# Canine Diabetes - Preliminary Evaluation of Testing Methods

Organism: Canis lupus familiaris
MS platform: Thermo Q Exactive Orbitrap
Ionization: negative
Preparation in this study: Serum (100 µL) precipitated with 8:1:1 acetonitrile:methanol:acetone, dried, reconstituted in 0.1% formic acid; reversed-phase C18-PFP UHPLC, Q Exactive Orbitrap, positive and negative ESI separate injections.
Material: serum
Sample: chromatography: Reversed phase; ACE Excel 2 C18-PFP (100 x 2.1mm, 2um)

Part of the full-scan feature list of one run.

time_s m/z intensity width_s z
439 167.033 3.6e4 3 -
439 180.924 3.2e4 18 -
440 216.981 4.4e5 4 -
440 157.051 7.4e4 3 -
440 128.035 6.7e4 109 -
440 164.047 5.6e4 95 -
440 114.936 5.3e4 15 -
440 366.123 5.3e4 3 -
441 245.103 6.1e4 2 -
441 148.052 5.5e4 96 -
441 150.031 4.8e4 80 -
441 258.915 4.8e4 62 -
441 172.751 4.7e4 5 -
441 212.984 3.5e4 5 -
441 302.949 3.9e5 6 1
441 284.969 2.6e5 6 1
441 230.949 2.0e5 6 -
441 79.957 1.6e5 6 -
441 161.082 1.3e5 3 -
441 133.968 7.7e4 95 -
441 392.048 7.7e4 4 -
441 173.229 5.1e4 6 -
441 252.948 4.9e4 4 -
441 318.922 4.4e4 6 -
441 346.939 4.4e4 6 -
441 346.990 3.5e4 4 -
441 320.886 3.4e4 66 -
441 168.836 3.1e4 35 -
441 294.917 3.1e4 4 -
442 308.966 2.2e5 6 1
442 164.836 1.3e5 72 -
442 370.937 1.0e5 5 -
442 232.946 9.1e4 7 -
442 257.969 7.5e4 8 -
442 292.921 6.0e4 5 -
442 234.991 4.3e4 5 -
442 430.943 3.3e4 3 -
443 324.072 2.0e5 3 -
443 277.002 1.3e5 4 -
443 262.987 1.3e5 4 -
443 125.024 9.5e4 3 -
443 227.997 5.9e4 4 -
444 215.056 2.7e5 4 -
444 325.036 3.1e4 7 -
445 230.997 1.0e5 4 -
445 365.136 6.0e4 3 -
445 189.077 5.0e4 4 -
445 107.036 4.7e4 98 -
445 160.842 4.2e5 66 -
445 217.018 2.6e5 6 1
445 259.013 1.8e5 6 -
445 187.014 1.0e5 5 -
445 124.041 6.9e4 4 -
445 164.947 6.7e4 4 -
445 265.031 5.8e4 7 -
445 113.061 4.4e4 7 -
445 327.001 4.4e4 6 -
445 189.011 3.6e4 5 -
446 110.025 1.1e5 83 -
446 186.077 6.4e4 7 -
446 90.992 6.1e4 3 -
446 115.076 4.0e4 6 -
446 189.113 3.3e4 3 -
447 203.997 2.9e5 3 -
447 151.040 2.7e5 3 -
447 199.061 4.2e4 5 -
448 190.928 3.7e5 80 1
448 230.103 1.9e5 3 -
448 158.979 1.4e5 78 1
448 247.028 1.3e5 3 -
448 299.071 1.2e5 3 -
448 248.960 1.0e5 75 -
448 217.028 3.5e4 3 -
449 167.039 1.0e5 4 -
449 202.109 8.4e4 3 -
449 102.949 4.2e4 64 -
449 343.067 4.0e4 4 -
449 226.928 3.8e4 67 -
450 310.931 8.5e4 65 -
450 372.901 3.6e4 49 -
450 203.093 3.4e4 6 -
451 304.914 1.0e5 76 -
451 232.915 7.0e4 65 -
451 155.035 3.5e4 5 -
452 230.997 3.4e5 4 -
452 208.062 3.3e5 4 1
452 231.087 5.7e4 4 -
452 170.944 5.0e4 14 -
452 236.969 4.4e4 4 -
453 242.943 3.9e5 77 1
453 282.989 1.3e5 4 -
453 175.959 1.3e5 79 -
453 180.900 6.6e4 74 -
453 247.985 6.4e4 4 -
453 262.987 6.4e4 4 -
453 313.978 4.1e4 4 -
453 157.051 2.9e5 4 -
453 172.098 1.5e5 3 -
453 169.051 6.9e4 4 -
453 241.036 5.7e4 3 -
